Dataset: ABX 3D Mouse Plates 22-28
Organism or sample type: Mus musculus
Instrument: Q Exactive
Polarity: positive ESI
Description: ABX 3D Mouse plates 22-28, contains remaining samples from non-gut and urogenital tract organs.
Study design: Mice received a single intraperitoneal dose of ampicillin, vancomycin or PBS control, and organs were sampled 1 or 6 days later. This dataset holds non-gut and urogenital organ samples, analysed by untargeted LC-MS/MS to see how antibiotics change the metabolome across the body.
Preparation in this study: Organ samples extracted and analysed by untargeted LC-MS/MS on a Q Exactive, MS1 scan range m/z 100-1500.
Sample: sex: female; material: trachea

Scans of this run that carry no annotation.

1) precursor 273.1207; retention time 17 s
++++ [50-100%]:
148.0038	156.0421
++ [5-20%]:
184.0126	121.0283	166.0016
+ [0-5%]:
172.9519	199.9898	70.0653	175.1187	181.9789	230.9352	167.0338	102.0910	84.0812	209.0448	199.9513	148.0609	57.0141

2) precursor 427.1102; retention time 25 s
++++ [50-100%]:
159.0277	136.0616
+++ [20-50%]:
291.0698
++ [5-20%]:
177.0330	298.0527
+ [0-5%]:
130.0496	231.0433	84.0444	401.7320	90.9167	145.0615	208.8374	110.0713	89.9508	104.0060

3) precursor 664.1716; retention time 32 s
++++ [50-100%]:
437.1530	177.0325	293.0977
+++ [20-50%]:
184.0971	231.0436	259.1110
++ [5-20%]:
159.0588	288.0655	566.1916	261.1261	142.0869	131.0450	332.8231	399.2310	406.0110	96.9115	53.9859	63.9442

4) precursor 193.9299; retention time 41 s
++++ [50-100%]:
135.0439
+++ [20-50%]:
58.0656
++ [5-20%]:
188.9246	193.9299	170.9137
+ [0-5%]:
107.0490	84.9597	164.9840	136.9927	58.9609	102.9705

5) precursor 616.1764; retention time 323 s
++++ [50-100%]:
616.1749	557.1624
++ [5-20%]:
521.5905	440.3024	150.0810	74.0193	145.1064

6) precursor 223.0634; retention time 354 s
++++ [50-100%]:
84.9598	199.9970
+++ [20-50%]:
176.9801	223.0642	78.9100

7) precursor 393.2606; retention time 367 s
++++ [50-100%]:
393.2610
+ [0-5%]:
322.3680	221.2044	81.9583

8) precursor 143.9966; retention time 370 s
++++ [50-100%]:
121.9661	122.0192	84.9598
++ [5-20%]:
120.9647	79.0181	120.0236	103.9556	102.9702	116.9718	62.9294	97.0076	88.0232
+ [0-5%]:
114.9565	118.9674	120.9808	56.9653	104.0086	134.0129	116.0024	140.0294	138.0339	119.9690

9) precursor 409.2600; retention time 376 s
++++ [50-100%]:
409.2552
+++ [20-50%]:
309.1507
++ [5-20%]:
247.1833	222.8765	94.0015

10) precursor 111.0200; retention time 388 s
++++ [50-100%]:
88.0042	87.0041
+++ [20-50%]:
97.0095
++ [5-20%]:
89.0019	70.9421	77.9988	98.0071	96.0092	88.9524
+ [0-5%]:
69.0701	78.9991	106.0145	72.9374	83.0605	69.0450	90.9479	70.0654	55.0546	108.9583	93.0449

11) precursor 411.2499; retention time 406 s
++++ [50-100%]:
309.1727	291.1623
+++ [20-50%]:
377.4655	73.0296	185.2353
++ [5-20%]:
147.9615

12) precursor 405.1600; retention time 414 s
++++ [50-100%]:
133.0645
+++ [20-50%]:
83.0494
++ [5-20%]:
233.1170	194.9796	381.1335	326.7414	134.8688	297.0075
+ [0-5%]:
51.0216

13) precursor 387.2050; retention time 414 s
++++ [50-100%]:
285.1733	303.1834
++ [5-20%]:
267.1630	341.2013
+ [0-5%]:
304.1865	286.1763	387.2052	131.0018	168.0537	217.0742	56.9653	308.1947	362.7055	75.9118	142.1132	51.0112	57.9064

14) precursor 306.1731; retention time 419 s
++++ [50-100%]:
283.1576
+++ [20-50%]:
301.1673
++ [5-20%]:
265.1466	284.1594	167.9936	217.2741	295.1951	56.9653

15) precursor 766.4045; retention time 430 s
++++ [50-100%]:
299.1949
+++ [20-50%]:
88.9974
++ [5-20%]:
402.1453	162.9070	766.4109	62.9820
+ [0-5%]:
416.1201	297.1807	300.1976	399.1177	415.1153	420.1532	125.9814

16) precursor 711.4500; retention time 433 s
++++ [50-100%]:
309.1502	327.1617
+++ [20-50%]:
383.1865	308.1437	307.1341
++ [5-20%]:
326.1638	350.1756	311.2571	154.8206	257.7655	216.2765

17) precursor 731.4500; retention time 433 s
++++ [50-100%]:
311.1885
+++ [20-50%]:
293.1782	367.2159
++ [5-20%]:
329.2026	312.1942
+ [0-5%]:
403.1914	184.0730	456.2272	520.5492	303.7915	162.8687	57.0583	107.9157

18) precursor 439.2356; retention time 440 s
++++ [50-100%]:
319.1939	337.2045
++ [5-20%]:
393.2311	320.1973	338.2072
+ [0-5%]:
360.2196	355.2141	56.9651	321.2098	394.2342

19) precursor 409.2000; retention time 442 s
++++ [50-100%]:
335.1667
++ [5-20%]:
333.1519	336.1686	334.1698
+ [0-5%]:
409.2008	331.1357	333.1868	351.1617	169.0262	394.4444	152.1873	52.9957	55.9248	70.9066

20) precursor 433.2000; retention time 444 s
++++ [50-100%]:
359.1666
++ [5-20%]:
72.9374	178.9790	358.1709	360.1691	415.1952	128.9631
+ [0-5%]:
91.0541	359.2112	70.9584	192.9948	168.9940	90.9478	213.0359	227.0351	105.0700	189.0352	205.9217	357.1508	165.0005	55.9350	328.3121

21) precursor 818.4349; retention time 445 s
++++ [50-100%]:
325.2108
++ [5-20%]:
88.9974	62.9821	162.9069	428.1590	326.2141	818.4385	323.1952
+ [0-5%]:
425.1350	442.1375	457.1638	441.1308	184.0730	426.1447	90.9766	145.9038	163.9148	116.9920	484.1847	482.1700	424.1274	339.1899

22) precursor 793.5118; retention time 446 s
++++ [50-100%]:
319.1938	337.2045	393.2310
++ [5-20%]:
439.2365	320.1968	338.2072
+ [0-5%]:
394.2346	360.2214	355.2136

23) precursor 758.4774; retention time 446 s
++++ [50-100%]:
331.1716
+++ [20-50%]:
404.2019
++ [5-20%]:
332.1738	363.1619	330.1635	184.0733	204.0085	374.1914
+ [0-5%]:
405.2046	344.1431	216.0092	295.0610	348.1748	329.1486	393.6877	51.9404	179.9384	379.3124	316.8602	727.5325	496.2474	250.0644

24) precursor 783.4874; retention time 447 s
++++ [50-100%]:
319.1935	337.2038	393.2306
++ [5-20%]:
320.1975
+ [0-5%]:
429.2103	762.5443	554.2564	60.9902

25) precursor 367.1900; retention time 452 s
++++ [50-100%]:
303.1459	321.1567	174.9897	189.0052	173.0107
+++ [20-50%]:
177.0055	116.9717	158.9947	116.9843	145.0156
++ [5-20%]:
339.1674	185.0106	130.9999	285.1355	203.0206	181.0523	187.0265	191.0213	170.9953	199.0260	302.1465	157.0157

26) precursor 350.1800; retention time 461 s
++++ [50-100%]:
309.1506	327.1614	307.1348
++ [5-20%]:
305.1192	325.1458	310.1533	328.1645	308.1567	326.1649	72.9373	350.1778
+ [0-5%]:
90.9476	303.1058	70.9580	255.0681	243.0669	257.0823	237.0582	165.0360	144.9577	323.1290	67.0546

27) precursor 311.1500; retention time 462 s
++++ [50-100%]:
189.0054
+++ [20-50%]:
174.9899	185.0105	203.0211	131.0000	170.9950	199.0261
++ [5-20%]:
143.0000	157.0157	181.0519	195.0675	167.0364	309.1357	171.0313	217.0367	209.0833	140.9843	145.0159	153.0211	293.1779	116.9845	213.0415

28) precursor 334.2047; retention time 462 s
++++ [50-100%]:
311.1887
+++ [20-50%]:
293.1780
++ [5-20%]:
329.1994	312.1921
+ [0-5%]:
56.9653	294.1815	334.2046	72.9600

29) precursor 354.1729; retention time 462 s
++++ [50-100%]:
191.0007	187.0058	205.0165
+++ [20-50%]:
176.9852	313.1463	201.0211	172.9901	311.1290
++ [5-20%]:
132.9957	95.0159	183.0472	189.0056	93.0365	219.0320	159.0111	331.1571	215.0376	155.0163	211.0787	144.9957	203.0214	169.0316

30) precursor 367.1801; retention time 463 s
++++ [50-100%]:
299.1948	56.9653
++ [5-20%]:
136.1796	178.1536
